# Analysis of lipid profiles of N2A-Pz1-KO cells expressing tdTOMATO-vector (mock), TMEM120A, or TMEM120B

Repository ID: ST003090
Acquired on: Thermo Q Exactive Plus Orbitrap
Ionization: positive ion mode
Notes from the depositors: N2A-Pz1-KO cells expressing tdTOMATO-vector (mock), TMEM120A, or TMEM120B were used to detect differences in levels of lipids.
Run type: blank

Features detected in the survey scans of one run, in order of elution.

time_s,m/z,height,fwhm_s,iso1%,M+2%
519,436.3051,1.7e4,12,-,-
519,337.1976,4.7e4,91,-,-
519,388.2682,3.5e4,13,-,-
519,391.1078,2.8e4,3,-,-
519,315.1772,2.4e4,29,-,-
519,358.2008,2.2e4,4,-,-
519,325.2733,2.2e4,66,-,-
519,361.0037,2.1e4,5,-,-
519,655.0004,2.1e4,18,-,-
519,355.2862,1.6e4,5,-,-
519,448.9168,1.6e4,6,-,-
519,360.2739,1.4e4,8,-,-
520,317.3236,3.4e4,11,-,-
520,345.1841,3.4e4,11,-,-
520,338.0026,3.4e4,8,-,-
520,306.2712,2.8e4,12,-,-
520,302.3046,2.6e4,7,-,-
520,322.1854,2.6e4,16,-,-
520,314.2320,2.1e4,30,-,-
520,371.2038,1.6e4,7,-,-
520,405.2600,1.5e4,8,-,-
520,381.2239,1.4e4,4,-,-
520,311.1635,4.8e4,6,-,-
520,327.2497,4.7e4,16,-,-
520,360.9565,4.6e4,44,-,-
520,345.2629,2.4e4,8,-,-
520,450.3199,2.0e4,4,-,-
520,344.9838,1.9e4,12,-,-
520,380.2424,1.9e4,3,-,-
521,393.3756,3.6e4,18,-,-
521,319.2471,2.1e4,8,-,-
521,344.1850,2.1e4,7,-,-
521,349.2002,2.1e4,13,-,-
521,432.3312,1.8e4,11,-,-
521,314.3409,1.6e4,7,-,-
521,343.2947,1.4e4,10,-,-
521,678.4773,4.8e4,15,-,-
521,308.2594,3.1e4,16,-,-
521,539.8825,2.9e4,8,-,-
521,337.9665,2.0e4,17,-,-
521,369.1815,1.6e4,4,-,-
522,364.2320,5.2e4,13,-,-
522,556.8914,3.0e4,40,-,-
522,409.0231,2.3e4,5,-,-
522,350.9666,2.3e4,19,-,-
522,470.3832,2.2e4,11,-,-
522,388.3048,1.8e4,27,-,-
522,315.2522,1.5e4,4,-,-
522,302.1801,1.5e4,5,-,-
522,386.2893,1.5e4,30,-,-
522,808.0147,1.3e4,3,-,-
522,498.3990,4.4e4,19,-,-
522,542.4253,2.9e4,9,-,-
522,450.2548,1.4e4,7,-,-
523,400.3586,2.6e4,17,-,-
523,433.8879,1.9e4,19,-,-
523,429.8940,1.8e4,3,-,-
523,424.3261,1.7e4,12,-,-
523,394.3672,1.4e4,4,-,-
523,453.8728,1.3e4,5,-,-
523,399.2714,2.4e4,10,-,-
523,358.2947,2.0e4,48,-,-
523,351.2519,1.9e4,11,-,-
523,301.2368,1.5e4,6,-,-
524,303.2313,3.8e4,20,-,-
524,344.2789,2.7e4,27,-,-
524,679.4809,2.4e4,11,-,-
524,430.3156,2.2e4,17,-,-
524,435.0401,2.0e4,25,-,-
524,320.3153,1.8e4,22,-,-
524,635.4548,1.8e4,13,-,-
524,374.2530,1.7e4,5,-,-
524,323.2186,1.5e4,5,-,-
524,384.2737,1.5e4,6,-,-
524,402.3571,3.7e4,16,-,-
524,357.1466,1.9e4,15,-,-
524,422.3635,1.8e4,8,-,-
524,350.2168,1.7e4,17,-,-
524,351.2929,1.6e4,14,-,-
525,332.2960,2.3e4,19,-,-
525,597.9105,2.2e4,30,-,-
525,414.2837,1.4e4,3,-,-
525,404.3362,1.4e4,13,-,-
526,536.8857,1.9e4,7,-,-
526,407.0086,1.8e4,45,-,-
526,440.3726,1.7e4,17,-,-
526,325.2535,1.5e4,7,-,-
526,410.2395,1.4e4,5,-,-
526,343.2108,1.3e4,6,-,-
526,418.3517,1.3e4,8,-,-
526,634.4514,4.6e4,13,-,-
526,319.2260,2.7e4,13,-,-
526,342.1693,1.5e4,4,-,-
526,337.3135,1.5e4,4,-,-
526,428.3728,1.4e4,6,-,-
527,353.2294,1.8e4,9,-,-
527,338.3047,1.4e4,6,-,-
527,438.3417,2.7e4,10,-,-
527,384.3099,2.1e4,24,-,-
527,408.3098,1.6e4,7,-,-
